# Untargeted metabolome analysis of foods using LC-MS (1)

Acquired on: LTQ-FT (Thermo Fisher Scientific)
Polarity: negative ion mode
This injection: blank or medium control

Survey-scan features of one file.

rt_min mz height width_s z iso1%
95.04 394.584 1.2e3 29 - -
95.04 460.346 8.4e2 19 - -
95.04 250.144 5.8e2 19 - -
95.09 502.215 8.3e2 43 - -
95.09 460.365 8.2e2 46 - -
95.15 241.180 5.6e2 72 - -
95.20 789.157 1.6e3 26 - -
95.20 421.259 6.8e2 129 - -
95.26 460.353 6.0e2 29 - -
95.31 613.781 2.0e3 29 - -
95.31 789.136 1.5e3 26 - -
95.31 344.268 5.7e2 53 - -
95.42 477.206 5.6e2 291 - -
95.42 475.227 5.2e2 113 - -
95.48 789.191 1.7e3 33 - -
95.48 552.444 1.5e3 70 - -
95.48 920.717 9.2e2 50 - -
95.48 329.249 8.9e2 126 - -
95.54 613.825 2.1e3 40 - -
95.54 570.192 2.0e3 13 - -
95.54 620.173 1.9e3 13 - -
95.54 1078.746 1.8e3 13 1 58
95.54 552.132 1.8e3 16 - -
95.54 524.188 1.5e3 20 - -
95.54 816.425 1.5e3 23 1 55
95.54 1088.774 1.5e3 13 1 90
95.54 844.446 1.4e3 10 - -
95.54 876.371 1.3e3 16 - -
95.54 862.393 1.3e3 20 1 47
95.54 788.429 1.3e3 13 - -
95.54 798.415 1.3e3 23 - -
95.54 1381.039 1.2e3 56 - -
95.54 854.439 1.2e3 13 1 61
95.54 780.451 1.2e3 16 - -
95.54 794.428 1.2e3 23 - -
95.54 790.442 1.1e3 20 - -
95.54 534.122 1.1e3 26 - -
95.54 790.480 1.0e3 10 - -
95.54 490.124 9.6e2 20 - -
95.54 826.418 8.6e2 29 1 68
95.54 570.156 7.7e2 23 - -
95.54 800.413 7.7e2 16 - -
95.54 588.148 7.6e2 20 - -
95.54 602.127 7.3e2 13 - -
95.54 634.134 7.3e2 23 - -
95.54 620.136 6.7e2 23 - -
95.54 848.413 6.4e2 26 - -
95.54 602.163 6.4e2 26 - -
95.54 844.382 6.3e2 23 - -
95.54 574.169 6.2e2 23 - -
95.54 556.177 6.1e2 19 - -
95.54 858.408 5.6e2 30 - -
95.54 858.425 5.4e2 39 - -
95.54 522.114 5.4e2 36 - -
95.54 776.462 5.2e2 23 - -
95.54 337.130 5.2e2 49 - -
95.59 690.567 1.7e3 20 - -
95.59 613.838 1.6e3 23 - -
95.59 502.232 6.1e2 56 - -
95.64 690.540 2.1e3 19 - -
95.64 407.280 1.8e3 139 - -
95.64 552.434 1.3e3 43 - -
95.64 394.602 1.2e3 30 - -
95.64 502.215 8.0e2 59 - -
95.70 613.813 2.0e3 63 - -
95.70 424.954 1.3e3 56 - -
95.70 1104.849 8.2e2 63 - -
95.75 460.365 8.1e2 40 - -
95.75 613.857 5.6e2 30 - -
95.80 690.535 2.0e3 63 - -
95.80 397.251 1.5e3 291 - -
95.80 299.200 5.7e2 17 - -
95.80 399.248 5.3e2 139 - -
95.80 389.252 5.2e2 124 - -
95.86 340.237 1.2e3 100 - -
95.86 269.211 9.8e2 156 - -
95.86 285.027 8.1e2 186 - -
95.86 701.512 5.4e2 148 - -
95.86 454.269 5.3e2 56 - -
95.92 789.177 1.4e3 53 - -
95.92 1381.012 1.1e3 27 - -
95.92 920.700 8.3e2 33 - -
95.97 552.451 7.1e2 17 - -
95.97 426.239 6.6e2 17 - -
95.97 424.967 6.5e2 33 - -
96.03 1104.827 8.4e2 27 - -
96.09 1110.347 5.3e2 17 - -
96.14 408.265 1.1e3 36 - -
96.14 521.213 5.6e2 46 - -
96.19 344.268 6.2e2 30 - -
96.19 482.421 5.3e2 47 - -
96.19 468.229 5.3e2 103 - -
96.25 403.249 1.8e3 106 - -
96.25 225.221 9.6e2 96 - -
96.25 520.334 7.2e2 60 - -
96.31 358.247 9.9e2 90 - -
96.36 424.960 1.3e3 63 - -
96.36 394.607 1.3e3 63 - -
96.36 460.376 1.0e3 63 - -
96.36 502.225 7.7e2 23 - -
